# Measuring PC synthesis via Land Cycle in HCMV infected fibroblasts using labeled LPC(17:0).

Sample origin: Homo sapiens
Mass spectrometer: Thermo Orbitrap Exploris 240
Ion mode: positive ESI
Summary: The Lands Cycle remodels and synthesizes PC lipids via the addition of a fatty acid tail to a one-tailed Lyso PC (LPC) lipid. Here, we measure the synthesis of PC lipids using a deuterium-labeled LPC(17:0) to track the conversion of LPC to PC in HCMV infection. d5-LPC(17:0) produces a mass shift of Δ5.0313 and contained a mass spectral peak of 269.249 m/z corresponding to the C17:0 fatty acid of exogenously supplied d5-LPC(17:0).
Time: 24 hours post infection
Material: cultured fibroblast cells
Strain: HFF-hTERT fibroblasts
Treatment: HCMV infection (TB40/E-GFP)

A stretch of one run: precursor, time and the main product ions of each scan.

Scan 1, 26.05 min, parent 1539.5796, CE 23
[157.9736;21%, 162.7126;22%, 202.0777;100%, 318.6492;21%, 342.3553;24%, 788.2697;21%, 933.9274;30%, 1070.0144;24%]

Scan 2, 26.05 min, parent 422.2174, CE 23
[60.0686;17%, 60.9253;17%, 162.0367;18%, 202.0779;100%, 229.9751;20%]

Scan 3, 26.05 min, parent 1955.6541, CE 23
[161.1743;29%, 202.0780;100%, 208.1984;32%, 224.7448;29%, 233.1129;30%, 250.8053;35%, 274.4048;28%, 333.6119;27%, 437.6179;27%, 457.5845;32%, 736.7848;28%, 987.1602;34%, 1091.4171;32%]

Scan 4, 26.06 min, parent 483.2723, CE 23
[72.0885;18%, 83.8889;18%, 147.1136;21%, 202.0777;100%, 213.7731;18%, 224.8074;18%, 253.2592;22%, 308.8585;18%, 364.8842;22%, 365.8608;22%]

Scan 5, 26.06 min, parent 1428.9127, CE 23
[199.2463;23%, 202.0777;100%, 257.7546;19%, 292.7451;23%, 305.0641;28%, 338.9014;20%, 398.8308;22%, 426.6863;21%, 495.0417;22%, 604.8038;24%, 662.7939;25%, 935.8924;20%]

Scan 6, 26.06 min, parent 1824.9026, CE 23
[195.8623;15%, 202.0776;100%, 210.7121;16%, 297.7552;17%, 410.8402;17%, 693.7390;18%, 695.5978;17%, 1752.3649;21%]

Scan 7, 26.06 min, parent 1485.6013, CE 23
[170.0232;18%, 202.0784;100%, 250.2298;17%, 601.8569;18%, 615.7873;19%, 936.6528;23%, 1283.7002;21%, 1319.9365;24%]

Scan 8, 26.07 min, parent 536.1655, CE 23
[77.0564;18%, 87.9769;14%, 202.0776;61%, 228.9140;15%, 233.8864;18%, 255.1853;15%, 281.0512;27%, 299.0615;100%, 305.1387;17%, 387.7355;17%, 415.0369;52%, 503.1089;36%]

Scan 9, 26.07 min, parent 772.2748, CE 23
[104.1199;24%, 202.0778;100%, 221.0845;24%, 401.4103;19%]

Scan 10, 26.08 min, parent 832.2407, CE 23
[87.9813;7%, 130.8727;6%, 153.0690;6%, 156.9498;7%, 157.9392;6%, 166.1295;6%, 202.0774;34%, 221.0848;14%, 239.0948;12%, 281.0515;11%, 294.2771;7%, 295.1035;9%, 299.0620;33%, 318.7717;7%, 337.9735;6%, 355.0698;100%, 359.8726;8%, 387.3486;8%, 415.0370;13%, 429.0885;15%, 444.4847;7%, 503.1098;8%, 575.0939;7%, 794.4456;8%]

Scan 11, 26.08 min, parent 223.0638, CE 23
[63.0356;13%, 120.1339;10%, 143.0435;12%, 202.0780;46%, 223.0637;100%]

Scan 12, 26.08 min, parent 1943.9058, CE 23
[163.4952;18%, 202.0775;100%, 481.5004;19%, 522.1621;22%, 674.2206;21%, 763.6177;24%, 796.7890;22%, 1121.8193;24%, 1389.6276;22%]

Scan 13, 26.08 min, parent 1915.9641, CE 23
[202.0780;100%, 219.0379;29%, 239.8989;31%, 252.2494;31%, 266.6213;29%, 324.9072;30%, 353.1128;30%, 528.6591;35%, 606.3606;29%, 746.3250;31%, 978.6302;32%, 1015.6225;34%, 1026.3171;36%, 1111.1312;36%, 1254.0123;33%, 1589.3997;37%, 1701.6846;35%]

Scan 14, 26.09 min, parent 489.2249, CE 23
[89.0143;6%, 202.0778;36%, 203.0812;6%, 255.1049;5%, 279.1740;6%, 357.0690;5%, 454.6943;6%, 489.2249;100%]

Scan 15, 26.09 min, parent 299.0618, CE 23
[92.0847;17%, 120.9401;18%, 202.0781;100%, 247.2068;21%, 299.0608;34%]

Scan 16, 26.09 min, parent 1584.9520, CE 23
[180.9798;16%, 202.0777;100%, 214.8421;19%, 269.8640;17%, 278.0187;16%, 316.2551;16%, 463.2715;18%, 695.2271;20%, 740.5292;19%]

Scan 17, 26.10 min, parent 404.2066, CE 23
[107.9257;16%, 201.1107;19%, 202.0778;100%, 314.1561;17%, 375.9951;16%, 377.2028;19%]

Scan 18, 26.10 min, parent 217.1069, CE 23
[155.0711;16%, 202.0780;65%, 217.1066;100%]

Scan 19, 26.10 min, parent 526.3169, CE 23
[105.0618;16%, 139.0023;16%, 202.0778;100%, 327.3211;15%]

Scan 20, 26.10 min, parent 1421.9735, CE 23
[202.0779;88%, 281.1966;22%, 541.2817;21%, 559.1056;24%, 1421.9811;100%]

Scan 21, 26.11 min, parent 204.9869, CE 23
[88.9782;18%, 136.9235;9%, 163.0757;9%, 202.0774;47%, 203.0829;8%, 204.9868;100%]

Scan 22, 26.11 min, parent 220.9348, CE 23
[55.9927;21%, 65.0442;19%, 67.0956;17%, 85.0251;19%, 90.9766;82%, 202.0783;100%]

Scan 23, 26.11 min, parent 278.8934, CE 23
[143.1124;21%, 202.0774;100%, 203.0842;22%, 259.0664;21%]

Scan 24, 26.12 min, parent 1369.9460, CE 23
[168.9641;20%, 202.0777;100%, 215.0674;18%, 563.0833;21%, 628.1469;20%, 707.9213;17%]

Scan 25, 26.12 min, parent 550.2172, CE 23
[114.1417;18%, 202.0775;100%, 214.8883;21%, 266.7957;21%, 515.3295;20%, 544.4031;20%]

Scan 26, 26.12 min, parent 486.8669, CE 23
[85.9734;18%, 104.9764;15%, 154.0892;15%, 167.8130;15%, 202.0775;100%, 242.1035;18%, 271.2466;16%, 307.9148;15%, 430.3355;17%, 472.3838;15%]

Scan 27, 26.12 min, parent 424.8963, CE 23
[114.0648;21%, 202.0777;100%, 350.1449;22%, 377.7947;20%]

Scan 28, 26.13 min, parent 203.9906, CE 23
[78.0952;10%, 99.8780;10%, 183.7980;9%, 202.0778;39%, 203.9907;100%]

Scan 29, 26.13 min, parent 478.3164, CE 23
[52.9757;18%, 55.0267;16%, 68.0101;16%, 202.0779;100%, 216.9838;15%, 230.9821;16%, 406.4457;17%, 438.9427;16%, 452.1310;17%]

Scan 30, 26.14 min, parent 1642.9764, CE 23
[202.0776;100%, 203.0817;22%, 227.8675;20%, 232.5786;20%, 255.5119;22%, 263.1955;20%, 263.6293;19%, 313.2350;19%, 512.2887;19%, 608.5995;21%, 650.6451;23%, 847.1772;20%, 1302.7939;22%, 1397.7452;20%]

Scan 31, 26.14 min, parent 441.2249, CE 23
[127.9822;4%, 201.8018;4%, 202.0778;21%, 289.7048;4%, 318.3108;5%, 441.2250;100%]

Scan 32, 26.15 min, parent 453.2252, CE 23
[50.0094;25%, 133.0290;28%, 202.0780;100%, 275.0669;24%, 275.1545;23%, 453.2245;91%]

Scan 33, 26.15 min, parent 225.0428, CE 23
[67.9772;15%, 78.8886;15%, 101.1385;15%, 141.8483;15%, 202.0777;100%, 225.0432;65%]

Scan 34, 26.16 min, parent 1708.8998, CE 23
[151.0659;23%, 163.1569;24%, 170.0049;22%, 185.7950;24%, 202.0777;100%, 210.6903;22%, 260.6994;21%, 283.7779;21%, 378.9969;20%, 402.4855;23%, 465.6930;23%, 744.1157;21%, 851.2721;23%, 1130.8617;22%]

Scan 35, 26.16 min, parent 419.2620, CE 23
[98.0033;24%, 111.1518;25%, 130.1031;17%, 155.0910;24%, 202.0775;100%]

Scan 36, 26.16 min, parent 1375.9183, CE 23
[165.3071;22%, 202.0776;100%, 227.3424;22%, 234.5532;19%, 810.6776;20%]

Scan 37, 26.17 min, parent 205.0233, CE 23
[88.9783;18%, 202.0776;33%, 205.0233;100%]

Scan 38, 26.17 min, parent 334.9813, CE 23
[55.9748;29%, 76.9650;25%, 88.9784;36%, 133.0172;23%, 195.1530;31%, 202.0776;100%, 205.0232;57%]

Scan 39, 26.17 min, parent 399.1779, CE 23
[50.1971;2%, 60.5046;2%, 82.8446;2%, 90.1829;2%, 202.0776;10%, 399.1776;100%]

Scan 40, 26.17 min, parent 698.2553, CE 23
[122.0245;20%, 135.8428;19%, 202.0775;100%, 221.0843;42%, 235.7500;24%, 239.0949;42%, 291.2105;17%, 295.1033;61%, 369.1231;54%, 428.1033;20%, 611.0770;20%, 618.9473;21%]

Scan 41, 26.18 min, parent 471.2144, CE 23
[78.0407;16%, 136.1017;16%, 141.1381;18%, 202.0774;100%, 340.4050;17%, 410.9126;18%, 471.2138;89%]

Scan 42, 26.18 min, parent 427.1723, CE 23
[78.0400;18%, 92.9886;20%, 120.9903;17%, 122.1062;16%, 169.0523;16%, 183.2152;20%, 202.0774;79%, 213.9434;18%, 358.9204;16%, 427.1732;100%]

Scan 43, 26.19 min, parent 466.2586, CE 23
[67.9929;13%, 202.0777;100%, 240.0746;12%, 296.1832;16%, 462.4392;13%]

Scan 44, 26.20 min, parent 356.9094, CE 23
[51.0354;21%, 56.0280;20%, 59.9578;18%, 77.9192;19%, 92.9158;17%, 202.0774;100%, 287.0055;17%]

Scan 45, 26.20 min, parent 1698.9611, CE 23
[157.4388;18%, 164.6980;20%, 202.0781;100%, 204.1735;19%, 259.5844;21%, 259.6025;21%, 395.3856;21%, 504.5052;19%, 568.2086;18%, 1138.1448;23%, 1348.0311;26%]

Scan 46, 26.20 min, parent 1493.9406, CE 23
[202.0778;100%, 230.1849;21%, 614.8650;26%, 645.4038;26%, 952.4791;25%, 983.2408;23%, 1122.7125;22%, 1169.1860;22%, 1223.3480;22%]

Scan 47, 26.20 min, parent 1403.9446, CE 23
[183.0095;24%, 202.0783;100%, 295.1800;26%, 373.4172;28%, 409.1129;29%, 446.1832;27%, 456.2801;29%, 637.4254;28%, 1123.9965;31%]

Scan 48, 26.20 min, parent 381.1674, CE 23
[90.9931;5%, 143.0816;6%, 202.0777;23%, 203.9472;5%, 250.9246;5%, 381.1672;100%]

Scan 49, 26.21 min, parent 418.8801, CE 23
[64.9945;19%, 108.0212;17%, 117.0680;21%, 202.0774;100%, 203.0841;22%, 262.8854;17%, 330.9928;19%, 337.3211;19%]

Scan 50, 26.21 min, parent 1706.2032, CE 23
[202.0780;100%, 239.1657;23%, 254.1585;25%, 268.7319;24%, 355.5122;24%, 990.3824;25%]

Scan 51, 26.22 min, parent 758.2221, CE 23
[149.0450;9%, 167.0556;8%, 202.0777;17%, 221.0851;15%, 225.0429;9%, 239.0947;21%, 281.0511;33%, 295.1031;7%, 299.0617;100%, 341.0194;6%, 355.0702;43%, 359.0281;35%, 415.0361;33%, 429.0884;57%, 503.1074;51%, 758.2206;9%]
